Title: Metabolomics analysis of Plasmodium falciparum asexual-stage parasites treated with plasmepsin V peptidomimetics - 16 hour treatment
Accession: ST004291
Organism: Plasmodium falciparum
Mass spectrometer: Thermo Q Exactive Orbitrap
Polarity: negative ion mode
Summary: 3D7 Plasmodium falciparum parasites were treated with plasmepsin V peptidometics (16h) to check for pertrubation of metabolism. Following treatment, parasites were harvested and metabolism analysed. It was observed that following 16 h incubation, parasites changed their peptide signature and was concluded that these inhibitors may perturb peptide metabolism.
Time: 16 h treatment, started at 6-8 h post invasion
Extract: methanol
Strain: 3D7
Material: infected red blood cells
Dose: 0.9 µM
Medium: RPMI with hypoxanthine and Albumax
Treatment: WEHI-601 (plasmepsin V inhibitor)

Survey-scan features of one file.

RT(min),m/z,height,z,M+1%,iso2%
27.37,503.824,9.3e4,-,-,-
27.37,606.780,8.7e4,-,-,-
27.37,556.807,7.8e4,-,-,-
27.37,576.803,5.6e4,-,-,-
27.42,146.966,5.6e4,-,-,-
27.46,294.179,1.4e5,1,13,-
27.47,236.106,5.2e4,-,-,-
27.52,264.908,5.6e4,-,-,-
27.57,314.900,8.5e4,-,-,-
27.57,436.845,6.9e4,-,-,-
27.57,763.504,5.2e4,-,-,-
27.58,685.778,9.7e4,-,-,-
27.58,401.370,5.6e4,-,-,-
27.60,718.761,2.2e5,-,-,-
27.60,559.815,1.1e5,-,-,-
27.60,96.988,9.6e4,-,-,-
27.60,336.897,7.1e4,-,-,-
27.62,930.692,2.3e5,-,-,-
27.62,665.779,9.8e4,-,-,-
27.62,453.850,6.4e4,-,-,-
27.62,771.745,5.9e4,-,-,-
27.62,654.789,5.8e4,-,-,-
27.62,877.710,5.5e4,-,-,-
27.63,116.929,3.2e5,-,-,-
27.63,171.139,1.9e5,-,-,-
27.63,112.986,1.8e5,-,-,-
27.63,579.812,9.8e4,-,-,-
27.63,1036.656,7.5e4,-,-,-
27.63,194.906,5.5e4,-,-,-
27.65,96.970,1.8e5,-,-,-
27.65,185.155,1.2e5,-,-,-
27.65,389.877,1.1e5,-,-,-
27.65,908.710,1.0e5,-,-,-
27.65,199.007,9.5e4,-,-,-
27.65,180.926,6.4e4,-,-,-
27.66,96.988,1.0e5,-,-,-
27.66,738.759,9.7e4,-,-,-
27.66,255.197,6.5e4,-,-,-
27.66,257.176,6.5e4,-,-,-
27.66,312.011,6.0e4,-,-,-
27.66,145.979,5.9e4,-,-,-
27.66,225.117,5.2e4,-,-,-
27.68,632.795,6.8e4,-,-,-
27.68,129.056,6.4e4,-,-,-
27.68,526.836,5.9e4,-,-,-
27.68,373.885,5.8e4,-,-,-
27.68,123.971,5.7e4,-,-,-
27.69,224.916,8.1e4,-,-,-
27.69,168.050,6.4e4,-,-,-
27.69,101.989,6.3e4,-,-,-
27.69,613.801,5.2e4,-,-,-
27.71,289.160,8.6e4,-,-,-
27.71,158.944,8.4e4,-,-,-
27.71,95.980,7.7e4,-,-,-
27.71,230.936,7.6e4,-,-,-
27.71,207.954,7.4e4,-,-,-
27.71,215.165,7.2e4,-,-,-
27.71,802.743,7.2e4,-,-,-
27.71,431.869,6.5e4,-,-,-
27.71,129.092,5.9e4,-,-,-
27.71,94.993,5.6e4,-,-,-
27.73,115.076,1.2e5,-,-,-
27.73,335.900,1.1e5,-,-,-
27.73,532.258,7.7e4,-,-,-
27.73,674.796,7.5e4,-,-,-
27.73,167.058,6.8e4,-,-,-
27.73,290.029,6.6e4,-,-,-
27.73,494.868,5.8e4,-,-,-
27.73,211.134,5.6e4,-,-,-
27.73,200.957,5.6e4,-,-,-
27.74,1014.672,1.2e5,-,-,-
27.74,246.150,6.9e4,-,-,-
27.74,154.087,6.8e4,-,-,-
27.74,143.071,6.7e4,-,-,-
27.74,134.973,6.4e4,-,-,-
27.74,970.686,6.3e4,-,-,-
27.74,167.961,5.7e4,-,-,-
27.76,235.121,1.4e5,-,-,-
27.77,531.255,2.5e5,-,-,-
27.77,138.020,2.1e5,-,-,-
27.77,533.253,1.9e5,1,38,-
27.77,96.988,1.7e5,-,-,-
27.77,490.874,1.6e5,-,-,-
27.77,652.790,1.3e5,-,-,-
27.77,242.082,8.1e4,-,-,-
27.79,225.204,1.0e5,-,-,-
27.79,451.449,9.6e4,-,-,-
27.79,568.834,9.0e4,-,-,-
27.79,241.072,8.1e4,-,-,-
27.80,182.010,3.4e5,-,-,-
27.80,122.000,1.4e5,-,-,-
27.80,155.083,9.5e4,-,-,-
27.80,348.388,9.2e4,-,-,-
27.80,267.233,8.2e4,-,-,-
27.80,966.672,8.1e4,-,-,-
27.80,257.212,7.6e4,-,-,-
27.80,150.998,7.1e4,-,-,-
27.82,391.287,2.3e5,-,-,-
27.82,233.155,1.6e5,-,-,-
27.82,353.200,8.0e4,-,-,-
